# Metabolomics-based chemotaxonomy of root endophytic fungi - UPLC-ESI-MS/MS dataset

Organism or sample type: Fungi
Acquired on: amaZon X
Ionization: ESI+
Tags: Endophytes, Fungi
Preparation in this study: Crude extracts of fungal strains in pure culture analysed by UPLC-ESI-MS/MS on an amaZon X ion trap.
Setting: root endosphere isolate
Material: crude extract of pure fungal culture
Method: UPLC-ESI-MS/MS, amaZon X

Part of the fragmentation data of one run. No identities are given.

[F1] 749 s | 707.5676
399.086: 1559; 405.102: 1335; 417.101: 4895; 418.116: 1727; 435.106: 10000; 436.047: 1869; 453.102: 1530; 689.358: 7339; 690.427: 2152; 705.418: 1254

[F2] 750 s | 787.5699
393.079: 651; 409.132: 1825; 417.118: 1299; 435.136: 10000; 436.119: 1626; 453.110: 2140; 671.468: 640; 689.475: 1547; 707.391: 5669; 708.208: 1360

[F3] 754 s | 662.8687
380.155: 10000; 381.139: 2830; 382.157: 622; 523.340: 328; 551.220: 328; 580.106: 317; 581.216: 306; 607.244: 382

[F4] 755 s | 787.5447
393.101: 795; 405.141: 644; 409.151: 1815; 417.119: 1139; 435.135: 10000; 436.158: 1532; 453.133: 2964; 671.437: 903; 689.342: 1841; 707.361: 6602

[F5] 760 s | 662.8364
380.141: 10000; 381.162: 2527; 382.219: 538; 495.090: 505; 523.338: 893; 551.205: 1608; 580.169: 1049; 581.220: 909; 607.311: 1433; 619.321: 492

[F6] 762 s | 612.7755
255.096: 10000; 256.071: 1846; 283.147: 9600; 284.123: 2374; 370.921: 726; 529.247: 754; 531.168: 1266; 593.276: 717; 595.172: 1588; 611.269: 831

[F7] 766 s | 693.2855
376.104: 2588; 550.319: 2386; 551.338: 2295; 579.141: 10000; 580.134: 5444; 581.156: 5571; 611.196: 3958; 612.233: 8530; 674.280: 2886; 675.395: 5342

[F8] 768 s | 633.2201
319.035: 1044; 544.305: 679; 574.390: 735; 601.190: 10000; 602.174: 3264; 603.150: 895; 613.282: 1372; 614.317: 1454; 615.392: 1530; 631.455: 3005

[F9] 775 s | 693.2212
435.078: 3264; 550.414: 3992; 551.397: 3406; 552.539: 3381; 609.296: 3965; 647.302: 4192; 648.355: 2776; 673.328: 4961; 674.428: 3330; 691.492: 10000

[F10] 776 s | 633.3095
318.112: 1025; 334.023: 1283; 336.141: 981; 377.244: 739; 551.177: 2285; 552.273: 790; 601.224: 1855; 613.281: 1020; 614.377: 1125; 631.384: 10000

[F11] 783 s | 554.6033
177.129: 1484; 270.129: 10000; 283.034: 4128; 284.111: 2666; 298.183: 3875; 311.167: 8101; 312.135: 1625; 391.034: 2004; 472.894: 1813; 537.009: 1472

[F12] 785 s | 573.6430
284.036: 3101; 285.180: 3472; 311.106: 10000; 389.172: 2500; 447.150: 4202; 493.050: 2177; 520.289: 3323; 538.030: 2546; 555.477: 2186; 556.178: 2344
